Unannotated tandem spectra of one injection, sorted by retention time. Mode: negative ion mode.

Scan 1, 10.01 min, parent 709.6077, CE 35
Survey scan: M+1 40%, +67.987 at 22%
112.9856,100 | 451.9446,59 | 86.0985,53 | 493.9955,52 | 325.1417,52 | 244.7504,52 |
448.9887,49 | 651.5549,48 | 349.9468,47 | 371.0213,47

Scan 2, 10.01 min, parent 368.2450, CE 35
324.0915,100 | 224.0762,64 | 296.0966,44 | 199.0445,42 | 313.2077,33 | 310.9994,32 |
183.0491,31 | 294.0427,29 | 247.2494,28 | 71.0420,27

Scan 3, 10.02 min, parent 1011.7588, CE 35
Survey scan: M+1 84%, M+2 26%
1011.7579,100 | 281.2469,69 | 255.2314,34 | 889.9332,9 | 652.1760,9 | 785.0126,8 |
408.0314,8 | 569.0003,8 | 364.4187,7 | 346.7909,7

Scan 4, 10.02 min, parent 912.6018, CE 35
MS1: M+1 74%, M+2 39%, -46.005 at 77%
866.5964,100 | 776.5480,27 | 460.0051,5 | 263.8108,5 | 621.3494,5 | 705.6477,5 |
382.2686,5 | 733.9594,5 | 199.2552,4 | 278.0373,4

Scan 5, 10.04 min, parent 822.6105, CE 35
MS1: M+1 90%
173.4071,100 | 147.3085,42 | 147.3185,28 | 147.3277,23 | 147.2995,18 | 448.8425,16 |
147.2903,16 | 264.3503,16 | 309.7626,14 | 164.4462,13

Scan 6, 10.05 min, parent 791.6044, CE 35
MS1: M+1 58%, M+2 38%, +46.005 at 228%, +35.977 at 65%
655.5490,100 | 745.6003,60 | 627.5168,22 | 745.3981,18 | 699.5566,16 | 657.0814,10 |
723.6270,9 | 178.0071,8 | 207.2640,8 | 203.1731,8

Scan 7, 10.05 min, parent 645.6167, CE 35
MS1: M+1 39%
645.6165,100 | 627.5197,23 | 599.3785,22 | 213.1854,22 | 227.2010,20 | 104.8626,18 |
398.8540,17 | 138.9241,17 | 423.1388,17 | 133.0761,16

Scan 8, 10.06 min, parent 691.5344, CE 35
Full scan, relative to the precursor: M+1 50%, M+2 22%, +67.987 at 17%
646.5314,100 | 628.5204,77 | 646.6095,24 | 392.3867,5

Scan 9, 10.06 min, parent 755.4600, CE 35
577.3577,100 | 709.4545,84 | 619.4051,32 | 577.3123,11 | 388.7420,9 | 265.9427,8 |
204.8936,8 | 234.0646,8 | 287.7600,8 | 467.5019,8

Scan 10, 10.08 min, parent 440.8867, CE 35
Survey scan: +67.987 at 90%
174.9551,100 | 304.9125,72 | 146.9604,25 | 251.2712,10 | 429.8374,10 | 115.1239,10 |
228.8291,9

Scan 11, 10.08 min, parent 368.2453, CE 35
324.0915,100 | 224.0757,64 | 296.0970,42 | 272.0813,25 | 104.9083,25 | 91.1130,25 |
149.9718,24 | 171.9306,22 | 191.1966,21 | 146.9811,21

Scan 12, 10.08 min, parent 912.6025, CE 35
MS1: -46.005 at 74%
866.5967,100 | 776.5467,24 | 759.5237,5 | 448.1677,4 | 474.3767,4

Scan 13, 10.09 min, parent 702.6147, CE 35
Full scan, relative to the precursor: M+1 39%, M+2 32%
702.6176,100 | 502.5493,28 | 128.1407,28 | 102.8810,24

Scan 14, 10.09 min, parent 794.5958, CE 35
637.4734,100 | 669.2396,96 | 315.2764,96 | 213.7939,90 | 426.9030,90 | 282.1291,87 |
153.9404,83 | 137.8713,76 | 151.8377,70 | 117.9768,70

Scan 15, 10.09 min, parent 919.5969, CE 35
741.6039,100 | 873.7006,33 | 609.5061,6 | 100.9327,6

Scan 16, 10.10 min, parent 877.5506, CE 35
699.5576,100 | 741.6045,74 | 831.6538,67 | 609.5068,6 | 100.9330,6 | 158.9745,5 |
627.5194,5

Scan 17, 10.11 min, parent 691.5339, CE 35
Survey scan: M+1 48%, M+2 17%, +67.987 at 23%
646.5311,100 | 628.5208,75 | 646.6026,5

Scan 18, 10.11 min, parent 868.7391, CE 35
868.7383,100 | 822.5878,98 | 280.2631,67 | 828.4587,21 | 291.1036,20 | 591.6035,19 |
543.4780,19 | 486.4176,19 | 631.7752,16 | 186.0043,15

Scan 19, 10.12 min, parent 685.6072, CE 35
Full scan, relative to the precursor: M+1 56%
507.3182,100 | 639.4138,85 | 112.9848,28 | 506.3188,26 | 505.3186,23 | 322.7775,21 |
592.3009,21 | 105.8904,17 | 113.8817,17

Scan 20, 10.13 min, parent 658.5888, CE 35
480.2948,100 | 612.3911,55 | 375.2369,17 | 462.2845,11 | 480.3343,5

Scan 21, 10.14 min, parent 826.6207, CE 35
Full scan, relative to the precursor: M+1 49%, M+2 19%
158.9745,100 | 100.9329,79 | 115.9199,47 | 780.5333,28 | 546.3836,16 | 395.1503,15 |
338.0187,15 | 479.5453,15 | 402.2567,15 | 247.7405,14

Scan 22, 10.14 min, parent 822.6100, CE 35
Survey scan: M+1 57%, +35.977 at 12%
465.3717,100 | 320.8185,98 | 322.1350,97 | 414.3449,92 | 225.9622,90 | 185.8956,79 |
161.1196,78 | 142.1575,69 | 157.1381,65 | 112.9854,54

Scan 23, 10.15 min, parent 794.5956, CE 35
519.8188,100 | 265.8480,96 | 189.8997,90 | 282.2266,90 | 145.8917,81 | 174.8476,79 |
124.9882,70 | 171.9947,70 | 106.0589,67 | 108.1244,63

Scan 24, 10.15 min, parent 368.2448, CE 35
324.0917,100 | 224.0763,67 | 296.0961,50 | 183.0492,31 | 160.9336,28

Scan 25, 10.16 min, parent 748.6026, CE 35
112.9848,100 | 627.3007,41 | 724.8000,39 | 537.7550,38 | 303.3370,37 | 284.0576,35 |
238.2717,35 | 208.8043,34 | 187.0454,33 | 172.1877,33

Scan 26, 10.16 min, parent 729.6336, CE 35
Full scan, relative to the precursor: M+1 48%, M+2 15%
696.6475,100 | 686.4325,13 | 554.3340,11 | 351.3609,9 | 596.3796,8 | 463.2844,6 |
337.3459,4 | 397.3658,4 | 440.4077,4

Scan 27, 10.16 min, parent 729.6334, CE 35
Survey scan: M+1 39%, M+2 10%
683.6346,100 | 722.4948,30 | 635.2802,30 | 398.3273,28 | 238.9418,27 | 506.1061,26 |
205.1856,26 | 185.1736,26 | 92.1094,25 | 280.9476,25

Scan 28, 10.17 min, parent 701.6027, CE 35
701.6077,100 | 665.6309,70 | 249.7226,29 | 223.0185,28 | 537.8555,28 | 258.2313,26 |
329.9965,26 | 145.0727,25 | 91.0957,25 | 316.3258,25

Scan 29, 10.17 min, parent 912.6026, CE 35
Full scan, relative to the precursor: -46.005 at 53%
866.5964,100 | 776.5479,22 | 745.5054,11 | 759.5240,9 | 529.5286,5 | 163.8364,4 |
445.8186,4

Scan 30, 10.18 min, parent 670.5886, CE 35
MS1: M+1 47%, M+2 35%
670.5903,100 | 239.0592,23 | 140.0567,22 | 524.2793,22 | 278.3394,19

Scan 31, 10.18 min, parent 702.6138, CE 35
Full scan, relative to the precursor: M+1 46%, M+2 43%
702.6174,100 | 666.6398,14 | 664.6264,12 | 95.9541,6 | 238.9280,6 | 653.5771,6 |
329.7909,6 | 335.9625,5

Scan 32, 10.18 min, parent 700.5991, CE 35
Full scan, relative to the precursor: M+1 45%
700.6045,100 | 664.6279,71 | 480.2986,16 | 654.4434,14 | 654.6324,12 | 616.6017,11 |
668.2912,10 | 358.8302,10 | 159.0880,10 | 250.2444,9

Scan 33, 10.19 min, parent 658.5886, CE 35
480.2953,100 | 612.3917,71 | 375.2374,15 | 462.2844,10

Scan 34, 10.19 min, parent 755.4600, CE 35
709.4543,100 | 577.3575,76 | 709.6513,42 | 619.4053,42 | 542.8590,11 | 438.8563,10 |
631.1352,9 | 224.2107,9 | 364.2777,9 | 126.0265,7

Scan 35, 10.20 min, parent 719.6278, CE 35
673.5651,100 | 627.5220,64 | 655.5571,44 | 308.7762,14 | 444.2447,13 | 104.9680,12 |
113.9391,11

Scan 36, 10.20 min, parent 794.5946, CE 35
158.9745,100 | 100.9330,95 | 115.9199,59 | 748.5406,22 | 613.6755,22 | 563.2709,21 |
535.2119,19 | 333.7964,19 | 617.4203,18 | 103.0656,14

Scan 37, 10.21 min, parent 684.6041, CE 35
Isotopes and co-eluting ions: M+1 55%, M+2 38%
506.3199,100 | 638.4160,53 | 505.3185,40 | 112.9848,19 | 481.9747,10 | 612.2188,10 |
382.3733,10 | 466.3956,9 | 212.0970,9 | 162.9256,9

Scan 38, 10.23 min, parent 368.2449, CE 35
324.0920,100 | 296.0963,88 | 224.0763,79 | 199.0450,70 | 257.3055,51 | 280.9073,50 |
115.1516,45 | 133.0273,43 | 99.8584,41

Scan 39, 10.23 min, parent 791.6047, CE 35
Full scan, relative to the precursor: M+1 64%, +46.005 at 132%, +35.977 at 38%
655.5497,100 | 745.6002,81 | 627.5182,29 | 584.6349,12 | 684.9404,11 | 358.8043,11 |
308.2957,10 | 183.8440,9 | 157.8253,9 | 116.1520,8

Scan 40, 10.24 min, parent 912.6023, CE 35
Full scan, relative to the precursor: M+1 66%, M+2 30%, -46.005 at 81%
866.5965,100 | 776.5479,26 | 759.5241,7 | 745.5079,6 | 632.3048,6 | 727.4791,5 |
534.8856,5 | 244.2918,4 | 329.3696,4

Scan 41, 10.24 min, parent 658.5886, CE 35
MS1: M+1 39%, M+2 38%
480.2951,100 | 612.3915,58 | 375.2372,15 | 462.2843,12 | 594.3824,5 | 480.3346,4

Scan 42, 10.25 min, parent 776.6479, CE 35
740.6743,100 | 587.7530,31 | 609.7794,29 | 321.7294,27 | 262.2047,27 | 472.5466,25 |
233.2288,25 | 481.1906,24 | 329.2958,23 | 127.8793,23

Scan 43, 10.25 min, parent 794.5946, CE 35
158.9744,100 | 115.9199,61 | 100.9329,51 | 627.6246,41 | 496.0618,40 | 368.3811,39 |
542.4170,39 | 500.9145,38 | 202.8040,36 | 177.7966,35

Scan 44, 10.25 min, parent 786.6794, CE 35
740.6743,100 | 412.0615,18 | 174.9552,18 | 230.8116,17 | 285.6977,15 | 321.0727,15 |
258.2207,14 | 152.1322,13 | 126.9882,11 | 114.0620,9

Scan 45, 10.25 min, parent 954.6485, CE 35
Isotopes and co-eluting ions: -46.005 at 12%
909.6462,100 | 777.5427,41 | 819.5828,21 | 428.3781,7 | 776.5447,6 | 272.1146,5 |
346.6566,5 | 237.2147,4 | 229.7975,4

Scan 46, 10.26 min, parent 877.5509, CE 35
699.5576,100 | 831.6539,84 | 741.6047,71 | 609.5066,5 | 627.5173,4

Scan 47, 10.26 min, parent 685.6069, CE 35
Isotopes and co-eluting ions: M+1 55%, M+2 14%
507.3181,100 | 639.4141,67 | 505.3188,41 | 506.3175,39 | 522.9810,22 | 489.8066,22 |
157.8247,22 | 465.1989,21 | 385.7230,20

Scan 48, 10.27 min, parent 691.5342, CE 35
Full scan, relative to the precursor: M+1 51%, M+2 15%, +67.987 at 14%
646.5311,100 | 628.5206,78

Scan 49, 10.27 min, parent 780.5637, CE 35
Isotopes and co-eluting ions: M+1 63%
279.1175,100 | 486.7714,98 | 505.3336,94 | 417.9947,93 | 260.9305,87 | 293.3665,84 |
427.8005,80 | 255.2736,80 | 88.8745,39

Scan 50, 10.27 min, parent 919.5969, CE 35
741.6038,100 | 873.6981,28 | 609.5074,5 | 100.9329,4

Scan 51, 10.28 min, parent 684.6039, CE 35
506.3199,100 | 638.4168,75 | 505.3181,30 | 112.9847,23 | 181.0070,12 | 412.8352,11 |
552.0474,10 | 361.7485,10 | 374.2148,10 | 385.9587,10

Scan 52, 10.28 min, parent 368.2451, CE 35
324.0920,100 | 296.0969,82 | 224.0763,74 | 341.8412,33 | 125.9687,32 | 163.0123,31 |
104.9200,31 | 277.2772,30

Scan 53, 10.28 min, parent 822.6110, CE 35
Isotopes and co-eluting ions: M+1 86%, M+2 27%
730.6982,100 | 360.1661,99 | 734.7488,99 | 642.6807,93 | 519.2612,92 | 416.8687,92 |
425.7871,89 | 157.1756,83 | 460.4893,83 | 291.9501,79

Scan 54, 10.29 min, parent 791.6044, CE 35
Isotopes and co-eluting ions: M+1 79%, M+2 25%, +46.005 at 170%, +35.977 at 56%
655.5493,100 | 745.5988,59 | 627.5183,29 | 199.1148,19 | 745.4005,13 | 699.5580,9 |
479.1158,8 | 566.0257,8 | 306.6752,7 | 269.8381,7

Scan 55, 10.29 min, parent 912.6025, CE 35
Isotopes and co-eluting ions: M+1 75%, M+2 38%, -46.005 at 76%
866.5964,100 | 776.5482,26 | 759.5232,10 | 848.5770,6 | 850.5609,5 | 546.0695,4 |
258.9796,4

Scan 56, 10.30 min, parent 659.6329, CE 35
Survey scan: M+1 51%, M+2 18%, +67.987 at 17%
659.6328,100 | 227.2004,53 | 481.2977,38 | 613.3937,33 | 480.2951,14 | 199.1689,11 |
255.2310,10 | 463.2859,7 | 376.2389,6 | 657.5598,4

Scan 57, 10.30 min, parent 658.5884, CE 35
480.2950,100 | 612.3917,59 | 375.2372,15 | 462.2838,11

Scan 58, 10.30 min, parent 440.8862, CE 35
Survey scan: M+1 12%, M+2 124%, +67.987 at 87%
174.9551,100 | 304.9126,79 | 146.9603,30 | 204.9302,13 | 94.8571,12 | 212.1327,11 |
208.1843,10 | 340.2219,10 | 354.8922,10

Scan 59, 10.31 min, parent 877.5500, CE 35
699.5575,100 | 741.6046,83 | 831.6538,56 | 609.5076,7

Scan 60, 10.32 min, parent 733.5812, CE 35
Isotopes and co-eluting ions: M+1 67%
687.5750,100 | 627.5173,88 | 687.4323,22 | 648.6375,17 | 166.8108,16 | 245.1315,15 |
617.0885,15 | 552.9789,15 | 260.1647,15 | 222.8094,15

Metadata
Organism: Homo sapiens
Instrument: Obitrap ID-X Tribrid
Study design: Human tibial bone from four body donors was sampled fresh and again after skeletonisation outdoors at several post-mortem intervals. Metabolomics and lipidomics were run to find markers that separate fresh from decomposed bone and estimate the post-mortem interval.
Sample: material: tibial bone; decomposition stage: Skeletonised; time: 219 days post-mortem; clinical group: deceased body donor; method: HILIC, negative ESI, metabolomics
Project: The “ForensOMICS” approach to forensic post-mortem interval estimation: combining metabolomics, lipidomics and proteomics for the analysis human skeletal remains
